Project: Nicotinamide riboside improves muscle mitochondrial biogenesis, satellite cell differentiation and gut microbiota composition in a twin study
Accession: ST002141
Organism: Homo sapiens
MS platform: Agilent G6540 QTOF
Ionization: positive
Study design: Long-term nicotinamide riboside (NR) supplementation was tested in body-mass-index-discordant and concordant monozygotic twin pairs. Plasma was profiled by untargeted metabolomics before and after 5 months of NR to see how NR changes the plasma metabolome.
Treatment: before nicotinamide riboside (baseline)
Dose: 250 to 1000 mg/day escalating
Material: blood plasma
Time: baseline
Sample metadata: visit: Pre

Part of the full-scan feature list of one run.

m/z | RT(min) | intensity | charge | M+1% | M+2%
1364.821 | 0.73 | 7.3e3 | 1 | 100 | -
151.097 | 0.73 | 6.9e3 | - | - | -
793.588 | 0.73 | 6.4e3 | - | - | -
581.241 | 0.73 | 5.9e3 | 1 | 46 | -
570.310 | 0.73 | 5.2e3 | - | - | -
168.123 | 0.73 | 3.2e3 | - | - | -
184.170 | 0.74 | 1.7e4 | - | - | -
722.515 | 0.74 | 5.5e3 | 1 | 43 | -
384.040 | 0.74 | 4.6e3 | - | - | -
726.541 | 0.74 | 4.4e3 | - | - | -
771.597 | 0.74 | 3.7e3 | - | - | -
124.087 | 0.74 | 3.4e3 | - | - | -
800.586 | 0.74 | 2.8e3 | - | - | -
344.281 | 0.75 | 3.4e5 | 1 | 20 | 3
366.265 | 0.75 | 4.5e4 | 1 | 22 | -
765.530 | 0.75 | 8.3e3 | - | - | -
136.112 | 0.75 | 4.2e3 | - | - | -
342.265 | 0.76 | 3.4e5 | 1 | 20 | -
774.573 | 0.76 | 1.7e4 | 1 | 42 | 96
740.525 | 0.76 | 3.9e3 | 1 | 52 | -
822.609 | 0.76 | 2.7e3 | - | - | -
138.128 | 0.77 | 4.9e3 | - | - | -
438.379 | 0.77 | 4.7e3 | - | - | -
330.263 | 0.78 | 2.3e4 | 1 | 21 | 7
370.025 | 0.78 | 2.7e3 | - | - | -
340.249 | 0.79 | 2.5e4 | 1 | 24 | -
452.229 | 0.79 | 3.4e3 | 1 | 40 | -
416.352 | 0.80 | 1.6e4 | 1 | 35 | 5
228.196 | 0.80 | 3.0e3 | 1 | 18 | -
328.249 | 0.81 | 4.7e4 | 1 | 19 | -
316.249 | 0.82 | 1.1e6 | 1 | 17 | 2
257.175 | 0.82 | 6.0e3 | 1 | 17 | -
633.255 | 0.82 | 5.4e3 | - | - | -
153.066 | 0.83 | 5.0e4 | 1 | 9 | -
140.144 | 0.83 | 1.4e4 | 1 | 12 | -
338.233 | 0.83 | 6.8e3 | 1 | 24 | -
386.290 | 0.83 | 3.8e3 | 1 | 22 | -
764.528 | 0.83 | 3.6e3 | 1 | 55 | -
490.352 | 0.84 | 1.0e4 | 1 | 25 | 7
146.081 | 0.84 | 4.3e3 | - | - | -
136.039 | 0.84 | 3.4e3 | - | - | -
314.233 | 0.85 | 2.5e5 | 1 | 19 | -
174.149 | 0.85 | 5.1e4 | 1 | 11 | -
284.171 | 0.85 | 2.0e4 | - | - | -
267.144 | 0.85 | 1.2e4 | 1 | 15 | -
144.982 | 0.85 | 8.2e3 | - | - | -
183.113 | 0.86 | 6.4e3 | - | - | -
394.353 | 0.86 | 4.5e3 | - | - | -
190.144 | 0.86 | 4.0e3 | - | - | -
198.128 | 0.86 | 3.0e3 | - | - | -
116.071 | 0.87 | 6.4e3 | - | - | -
601.266 | 0.88 | 1.1e4 | 1 | 42 | 10
444.367 | 0.88 | 2.8e3 | 1 | 28 | -
158.154 | 0.88 | 2.8e3 | - | - | -
184.170 | 0.89 | 8.3e4 | 1 | 13 | 1
442.353 | 0.89 | 8.5e3 | 1 | 36 | -
299.140 | 0.89 | 2.9e3 | - | - | -
312.217 | 0.90 | 6.1e4 | 1 | 20 | -
160.097 | 0.90 | 6.0e3 | 1 | 13 | -
284.295 | 0.90 | 2.7e3 | - | - | -
811.669 | 0.91 | 3.9e4 | 1 | 48 | 29
300.216 | 0.91 | 1.0e4 | 1 | 17 | -
156.139 | 0.91 | 4.9e3 | - | - | -
922.010 | 0.91 | 4.0e3 | - | - | -
785.652 | 0.92 | 1.9e4 | 1 | 47 | 14
809.652 | 0.92 | 9.2e3 | 1 | 57 | -
416.338 | 0.92 | 5.8e3 | 1 | 39 | -
799.666 | 0.92 | 3.8e3 | 1 | 46 | -
456.334 | 0.92 | 3.0e3 | 1 | 47 | -
288.218 | 0.93 | 6.0e5 | 1 | 15 | 2
414.322 | 0.93 | 8.5e3 | 1 | 29 | -
783.635 | 0.93 | 7.4e3 | - | - | -
229.144 | 0.93 | 3.3e3 | - | - | -
358.260 | 0.93 | 3.1e3 | - | - | -
310.202 | 0.94 | 4.7e4 | 1 | 18 | -
121.051 | 0.94 | 6.9e3 | - | - | -
276.199 | 0.94 | 5.1e3 | - | - | -
301.119 | 0.94 | 3.2e3 | 1 | 25 | -
757.622 | 0.95 | 1.6e4 | - | - | -
150.059 | 0.95 | 1.0e4 | - | - | -
759.630 | 0.95 | 5.4e3 | - | - | -
86.060 | 0.95 | 4.0e3 | - | - | -
190.144 | 0.95 | 3.8e3 | - | - | -
755.605 | 0.95 | 3.2e3 | 1 | 50 | -
103.955 | 0.95 | 2.8e3 | - | - | -
412.305 | 0.96 | 4.7e3 | 1 | 35 | -
116.107 | 0.96 | 4.3e3 | - | - | -
146.980 | 0.96 | 3.8e3 | - | - | -
677.559 | 0.96 | 3.0e3 | - | - | -
342.185 | 0.96 | 2.8e3 | 2 | 27 | -
666.333 | 0.97 | 1.2e4 | 1 | 32 | 28
338.342 | 0.97 | 1.0e4 | 1 | 30 | -
274.184 | 0.97 | 5.7e3 | 1 | 17 | -
202.180 | 0.97 | 4.2e3 | - | - | -
729.591 | 0.99 | 7.4e4 | 1 | 46 | -
727.574 | 0.99 | 1.2e4 | 1 | 46 | -
330.228 | 0.99 | 4.4e3 | - | - | -
663.453 | 0.99 | 2.7e3 | - | - | -
388.306 | 1.00 | 1.9e4 | 1 | 24 | -
466.208 | 1.00 | 1.1e4 | 1 | 32 | 7
